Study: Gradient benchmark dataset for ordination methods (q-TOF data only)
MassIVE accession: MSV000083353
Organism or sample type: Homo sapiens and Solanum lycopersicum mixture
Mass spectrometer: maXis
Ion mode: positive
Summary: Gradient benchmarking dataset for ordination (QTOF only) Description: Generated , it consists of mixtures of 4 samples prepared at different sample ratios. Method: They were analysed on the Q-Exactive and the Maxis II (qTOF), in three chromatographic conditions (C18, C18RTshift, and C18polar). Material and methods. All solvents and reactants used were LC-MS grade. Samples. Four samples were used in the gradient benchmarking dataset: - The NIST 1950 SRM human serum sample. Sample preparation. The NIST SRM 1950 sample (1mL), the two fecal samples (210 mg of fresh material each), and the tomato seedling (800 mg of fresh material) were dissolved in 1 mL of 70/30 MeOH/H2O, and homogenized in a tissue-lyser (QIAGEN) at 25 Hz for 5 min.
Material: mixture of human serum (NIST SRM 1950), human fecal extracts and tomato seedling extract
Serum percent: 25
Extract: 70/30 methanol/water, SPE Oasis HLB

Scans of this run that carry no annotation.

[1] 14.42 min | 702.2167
355.0703 100
299.0627 64
223.0648 58
359.0296 47
356.0703 38
285.0099 35
184.0733 28
225.0452 28
300.0638 24
429.0910 20
371.1028 19
357.0699 18
360.0332 15
281.0548 14
167.0558 14
341.0174 11
224.0683 10
297.0835 10
430.0898 10
361.0311 9
267.0003 8
373.0855 8

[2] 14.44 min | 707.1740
707.1678 100
357.0671 9
355.0720 7
223.0613 6
361.0266 6
299.0610 5
356.0716 5
301.0582 4
300.0637 3
225.0572 3
287.0075 3
359.0265 3
285.0129 3
360.0276 3
358.0687 3
286.0127 3
167.0580 2
362.0323 2
431.0874 2
373.0980 2
224.0640 2
227.0404 1

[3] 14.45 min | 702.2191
355.0695 100
299.0616 64
359.0294 63
223.0633 52
285.0096 36
356.0702 35
225.0438 25
371.1008 20
300.0613 20
429.0869 18
357.0686 18
360.0306 14
184.0733 14
167.0557 13
281.0520 11
286.0130 10
361.0277 10
341.0181 9
224.0637 9
297.0848 8
266.9994 8
301.0618 8

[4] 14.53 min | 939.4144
771.4993 100
772.5048 35
773.5071 12
491.2655 11
493.2694 6
519.2890 3
936.5798 3
205.1234 3
289.9774 2
313.2181 2
771.2276 2
246.1710 2
497.3118 2
774.5037 2
163.0977 2
235.1896 2
295.2015 2
521.2987 2
937.1842 2
267.1194 2
225.9306 2
771.2966 2

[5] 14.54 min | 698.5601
262.2518 100
184.0720 46
263.2556 23
262.2223 15
250.2558 13
573.4907 10
261.2246 8
280.2657 8
575.5103 7
262.1970 7
135.1135 6
680.5367 5
165.1701 5
313.2658 5
597.4823 5
354.1030 5
397.1625 5
185.1315 5
183.0475 5
518.4970 5
574.4913 5
128.1158 5

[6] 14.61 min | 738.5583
627.4597 100
629.4686 38
293.2133 33
625.4734 32
628.4681 32
335.2678 26
337.2703 26
625.4427 25
273.1853 23
595.4515 22
117.0897 22
630.4672 21
175.1191 20
217.1614 20
304.2563 20
102.0639 19
306.0439 19
263.2401 18
281.0494 18
429.2415 18
134.9823 18
224.0900 18

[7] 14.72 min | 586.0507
558.0163 100
475.9957 23
393.9726 23
559.0204 19
586.0439 18
455.9836 11
413.9836 7
109.0643 7
331.9457 6
349.9665 6
147.0788 6
494.0106 6
169.0107 6
177.0849 6
179.0764 5
173.1205 5
496.0013 5
290.9323 5
205.1623 5
142.0812 5
477.0301 4
135.1144 4

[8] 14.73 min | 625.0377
622.0287 100
623.0317 33
540.0054 16
477.9904 7
558.0168 6
541.0101 4
393.9721 4
475.9934 4
455.9872 4
331.9539 3
415.9736 3
413.9769 2
289.9436 2

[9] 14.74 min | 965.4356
797.5148 100
798.5174 47
519.2905 18
799.5266 15
800.5234 7
797.4315 6
520.2921 6
160.1407 3
237.1116 3
963.6182 3
355.0653 2
151.1052 2
399.2833 2
797.6352 2
798.4012 2
121.1003 2
491.2800 2
258.9773 2

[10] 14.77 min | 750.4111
709.3778 100
710.3751 72
711.3801 56
313.2729 22
617.4460 14
712.3875 13
618.4587 12
636.4802 11
627.4548 10
335.2579 9
635.4531 8
730.4412 8
101.0923 8
342.2644 8
709.2814 7
261.2028 7
177.0890 7
207.1756 6
578.5014 6
729.4545 6
699.5092 6
123.0388 6

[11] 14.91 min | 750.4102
709.3830 100
710.3842 47
711.3795 42
712.3774 16
313.2739 7
184.0763 4
261.2198 4
618.4673 3
342.2776 3
693.3465 3
730.4624 3
335.2635 3
309.2531 3
617.4533 3
134.9848 3
175.1336 2
449.2134 2
319.2814 2
709.2618 2
627.4569 2
635.4849 2
573.4711 2

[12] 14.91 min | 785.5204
184.0736 100
785.5264 49
185.0747 10
519.2957 7
507.2887 5
117.0945 5
521.3023 4
783.5555 4
577.5121 3
180.1483 3
251.2292 3
162.9047 3
333.1596 3
148.0103 3
285.2231 3
320.1686 3
614.4749 3

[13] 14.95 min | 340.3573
340.3549 100
93.0699 8
95.0877 8
273.8390 7
91.0612 6
243.2509 6
97.1038 5
323.1151 5
153.1290 5
218.8577 5

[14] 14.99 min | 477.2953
253.0442 100
254.0438 18
309.0959 16
147.1156 10
161.1345 8
365.1648 8
271.0465 8
363.1730 8
109.0822 7
177.0129 6
237.1431 6
475.2820 5

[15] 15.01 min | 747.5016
709.3805 100
747.5009 35
710.3862 15
709.2902 7
493.2784 7
633.4468 6
184.0733 5
495.2921 5
311.2639 4
618.4544 4
153.1246 4
693.3423 4
729.4515 4
494.2877 3
574.4879 3
634.4446 3
109.0994 3
167.0734 3
134.9819 3
117.0875 3
137.0549 3
211.1548 2

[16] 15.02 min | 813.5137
184.0735 100
813.5099 61
533.2627 16
185.0775 16
267.0705 7
105.0678 7
587.5585 7
211.1378 6
219.1998 6
87.0271 6
151.1114 6
505.2650 6
405.2339 6
349.1872 6
534.2726 6
289.1777 6
175.1420 6
373.1333 6

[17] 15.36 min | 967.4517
799.5356 100
800.5348 63
801.5455 12
519.2961 9
521.3070 5
520.2952 5
800.4355 4
799.3815 4
522.2863 3
801.4211 3
801.4831 3
409.2200 3
180.0705 2

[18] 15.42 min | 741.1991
299.0615 100
359.0285 50
239.0959 36
167.0555 32
225.0429 24
300.0611 21
415.0370 21
344.9761 19
281.0512 18
355.0698 17
149.0440 16
360.0284 15
341.0185 12
301.0598 12
285.0094 12
221.0837 10
361.0292 9
429.0882 8
147.0655 7
416.0396 7
240.0952 6
282.0519 6

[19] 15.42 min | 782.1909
782.1855 100
357.0689 16
355.0695 11
356.0694 10
301.0589 10
358.0689 10
299.0627 9
361.0287 8
223.0654 6
359.0290 6
300.0627 6
360.0285 5
225.0603 4
362.0271 4
372.1010 4
373.0999 4
285.0093 4
286.0129 3
432.0917 3
374.0956 3
431.0887 3
297.0816 3

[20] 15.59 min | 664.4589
495.2664 100
551.3292 48
496.2704 36
439.2036 35
607.3908 21
552.3344 20
440.2039 15
608.3942 12
383.1418 12
553.3327 8
664.4573 5
135.1123 4
497.2733 3
201.1601 3
109.1031 3
384.1405 3
133.1023 3
496.1928 3
189.1747 3
661.5042 3
134.0972 3
203.1771 3

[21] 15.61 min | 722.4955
551.3295 100
495.2688 90
607.3923 74
685.4318 35
608.3949 29
552.3347 26
663.4517 24
496.2799 24
439.2019 17
507.4157 16
149.0022 12
440.2119 10
591.4414 9
611.4785 8
664.4619 8
134.9795 8
219.1673 7
275.2015 7
173.0951 7
610.4607 6
223.2177 6
611.4479 6

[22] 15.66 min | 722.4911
495.2658 100
551.3275 89
607.3893 69
496.2717 32
552.3336 32
663.4500 30
685.4373 29
608.3925 28
439.2025 24
664.4534 16
553.3368 7
497.2749 6
440.2031 4
609.3871 4
595.4685 3
148.9979 3
496.2181 2
383.1492 2
551.2239 2
609.4516 2
552.2525 2
439.1347 2

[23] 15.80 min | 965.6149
965.6153 100
681.3440 7
682.3474 5
221.1135 5
687.3950 5
293.1331 4
335.0586 4
699.5175 4
283.0766 4

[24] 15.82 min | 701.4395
701.4327 100
573.4860 23
239.2408 10
574.4914 10
575.4841 8
253.1369 7
123.1153 7
341.2095 7
181.0811 7
133.0927 6
277.1911 6
575.1370 6
217.0410 6
275.1917 6
313.2769 6
190.9106 6
698.4734 6
109.0985 5

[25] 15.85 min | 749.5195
749.5147 100
493.2761 18
497.3087 13
277.1787 11
494.2710 8
709.3801 8
711.3741 5
589.4495 4
95.0886 4
710.3806 4
621.4640 3
314.2727 3
498.3309 3
576.5071 3
577.5136 2
278.1922 2
313.2782 2
259.2049 2
309.2238 2
217.1884 2
295.1809 2
211.1980 2

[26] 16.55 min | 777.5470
777.5497 100
521.3104 22
497.3063 20
498.3101 12
313.2771 7
475.3260 6
243.1009 6
522.3307 6
228.1581 5
687.5101 5
159.0673 5
239.0934 5
521.2003 5
505.3587 5
121.9649 4
110.0426 4
151.1621 4
184.1090 4
249.1519 4
